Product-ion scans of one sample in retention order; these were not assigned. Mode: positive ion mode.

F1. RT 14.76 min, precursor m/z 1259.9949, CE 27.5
strong (>30%): 91.954
medium (5-30%): 89.060 156.957 219.984 279.281 423.722 438.441 693.219

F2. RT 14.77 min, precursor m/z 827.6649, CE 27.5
strong (>30%): 184.074
medium (5-30%): 185.077 186.078
weak (<5%): 86.097 91.952

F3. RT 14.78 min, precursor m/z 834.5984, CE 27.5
strong (>30%): 184.074
medium (5-30%): 86.097 91.949 91.954 134.099 146.983 190.235 206.119 225.247 377.233 651.534 652.604 686.425 788.581

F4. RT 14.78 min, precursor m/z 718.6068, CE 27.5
strong (>30%): 184.074
medium (5-30%): 91.950
weak (<5%): 91.955 100.056 171.027 334.039 429.488 606.467 684.321

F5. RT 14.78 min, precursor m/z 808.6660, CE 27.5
strong (>30%): 146.982 184.074 264.269
medium (5-30%): 86.097 91.950 252.269 603.527 625.516
weak (<5%): 60.082 83.086 162.209 224.849 260.975 282.280 373.109 455.290 465.485 788.138

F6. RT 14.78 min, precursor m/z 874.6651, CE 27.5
strong (>30%): 184.074
medium (5-30%): 91.949 91.955 211.885 501.998 625.148 830.763 831.779

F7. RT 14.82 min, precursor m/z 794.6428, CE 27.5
strong (>30%): 184.074
medium (5-30%): 264.269
weak (<5%): 86.097 91.953 708.379

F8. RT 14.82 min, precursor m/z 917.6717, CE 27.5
strong (>30%): 86.097 91.953 184.074 652.605 776.592
medium (5-30%): 91.948 96.051 189.855 409.433 531.063 574.405 617.013 717.598 744.375 747.928

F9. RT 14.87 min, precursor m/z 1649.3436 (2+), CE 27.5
strong (>30%): 652.602 653.606 776.596 777.598 835.669 836.672

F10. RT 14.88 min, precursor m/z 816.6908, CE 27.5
strong (>30%): 184.074
weak (<5%): 86.097 185.077 186.078

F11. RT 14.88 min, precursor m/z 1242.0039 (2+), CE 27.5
strong (>30%): 652.603 776.595 835.669
medium (5-30%): 653.606 777.599 836.671
weak (<5%): 612.608

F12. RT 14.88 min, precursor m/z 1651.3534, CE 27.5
strong (>30%): 652.602 653.606 654.609 776.595 777.599 778.601
medium (5-30%): 146.982 633.588 655.558 779.575 835.667 836.672 837.673 838.635
weak (<5%): 198.089 612.612

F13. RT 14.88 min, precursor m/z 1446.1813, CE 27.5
strong (>30%): 652.602 776.595
medium (5-30%): 146.982 835.669
weak (<5%): 653.602

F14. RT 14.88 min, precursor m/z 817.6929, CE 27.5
strong (>30%): 184.074
medium (5-30%): 185.077
weak (<5%): 86.097

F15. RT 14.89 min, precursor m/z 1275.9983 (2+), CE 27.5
strong (>30%): 652.602 776.595 835.669
medium (5-30%): 653.606 777.599 836.674
weak (<5%): 470.582 507.082 507.148 1602.400 1648.309 1832.794 2105.332

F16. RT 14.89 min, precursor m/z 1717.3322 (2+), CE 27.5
strong (>30%): 652.602 653.606 776.595 777.598 835.669 836.672
medium (5-30%): 677.336 779.018
weak (<5%): 328.644 397.367 446.686 1145.465

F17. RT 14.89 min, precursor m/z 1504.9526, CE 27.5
strong (>30%): 186.077 204.087 264.269
medium (5-30%): 117.435 126.055 127.059 138.055 144.066 168.066 185.646 187.079 205.091 206.092 252.271 265.273 266.276 268.174 290.091 366.140 489.785 596.837 633.638 653.593 801.446 1228.414 1411.684

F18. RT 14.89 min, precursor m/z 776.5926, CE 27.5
strong (>30%): 184.074 652.604
medium (5-30%): 91.949 91.955 146.982 167.056 185.077 186.078 225.044 227.042 239.096 240.097 241.093 301.061 352.062
weak (<5%): 56.052 86.097 149.046 221.086 335.063 367.990 452.072 524.572 612.617

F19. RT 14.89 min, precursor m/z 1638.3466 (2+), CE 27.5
strong (>30%): 652.600 653.609 776.594 777.596 835.668 836.677
medium (5-30%): 283.185 317.517 329.320 363.398 376.116 471.263 502.345 507.084 618.197 656.288 730.378 778.604 1069.942 1309.657 1657.014 1738.647 2185.053

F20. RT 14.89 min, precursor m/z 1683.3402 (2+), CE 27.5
strong (>30%): 652.602 653.607 776.596 777.597 835.670 836.675
medium (5-30%): 231.049 445.314 674.645 680.877 2148.682

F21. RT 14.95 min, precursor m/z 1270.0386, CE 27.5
strong (>30%): 633.506 659.524
medium (5-30%): 91.949 91.956 146.983 309.281 383.319 411.350 423.896 433.328 437.363 439.379 459.342 652.602
weak (<5%): 119.125 128.894 159.183 381.197 400.771 405.299 407.935

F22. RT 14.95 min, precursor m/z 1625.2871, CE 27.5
strong (>30%): 652.602 776.597
medium (5-30%): 146.981 184.073 188.870 198.088 260.088 312.101 626.590 627.593 629.550 653.604 654.615 655.580 750.584 753.546 777.601 812.621 831.123 835.672 909.880
weak (<5%): 131.092 152.048 179.298

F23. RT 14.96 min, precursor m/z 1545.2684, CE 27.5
strong (>30%): 184.074
medium (5-30%): 354.239 364.307 603.667 652.603 776.604 1405.791
weak (<5%): 120.061 123.984 192.799 208.127

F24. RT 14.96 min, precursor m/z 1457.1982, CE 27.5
strong (>30%): 652.604 653.605 776.601 777.602
medium (5-30%): 146.982 225.748 424.320 549.737 584.325 654.603 684.824 835.666 836.668 987.194 1096.214

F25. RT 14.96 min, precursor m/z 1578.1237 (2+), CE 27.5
strong (>30%): 652.604 653.611 776.592 777.599 835.680 1199.821
medium (5-30%): 248.565 437.241 489.630 777.373 836.669 1200.816 1597.658

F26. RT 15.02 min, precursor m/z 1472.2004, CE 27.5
strong (>30%): 652.607 776.585
medium (5-30%): 108.871 124.137 146.982 361.998 385.350 394.144 562.868

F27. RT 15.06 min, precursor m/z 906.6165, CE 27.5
strong (>30%): 146.982 655.565 779.558
medium (5-30%): 86.097 91.950 633.585 838.635
weak (<5%): 83.086 109.101 188.010 202.034 300.979 416.679 495.290 508.525 878.014

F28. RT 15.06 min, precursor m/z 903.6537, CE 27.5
strong (>30%): 652.602 776.595
medium (5-30%): 86.097 91.952 146.982 835.669
weak (<5%): 184.075 630.614 776.458

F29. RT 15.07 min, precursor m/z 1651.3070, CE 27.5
strong (>30%): 146.982 626.589 652.603 653.605 776.594 777.600
medium (5-30%): 125.699 150.088 151.189 184.073 203.226 204.509 627.593 655.563 656.573 750.586 751.582 779.563 809.651 835.672

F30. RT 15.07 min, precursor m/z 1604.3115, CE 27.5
strong (>30%): 184.074
medium (5-30%): 185.077
weak (<5%): 125.000 626.593 669.783 750.590 957.491 1143.476 1451.509

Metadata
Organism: Mus musculus
MS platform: Thermo Q Exactive Orbitrap
Study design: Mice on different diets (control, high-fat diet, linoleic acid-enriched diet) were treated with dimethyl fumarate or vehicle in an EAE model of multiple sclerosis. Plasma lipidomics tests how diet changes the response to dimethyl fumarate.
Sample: medium: linoleic acid-enriched diet; material: blood plasma; treatment: vehicle; sample source: Plasma; chromatography: Reversed phase; Thermo Acclaim C30 (150 x 2.1mm,3um)
Project: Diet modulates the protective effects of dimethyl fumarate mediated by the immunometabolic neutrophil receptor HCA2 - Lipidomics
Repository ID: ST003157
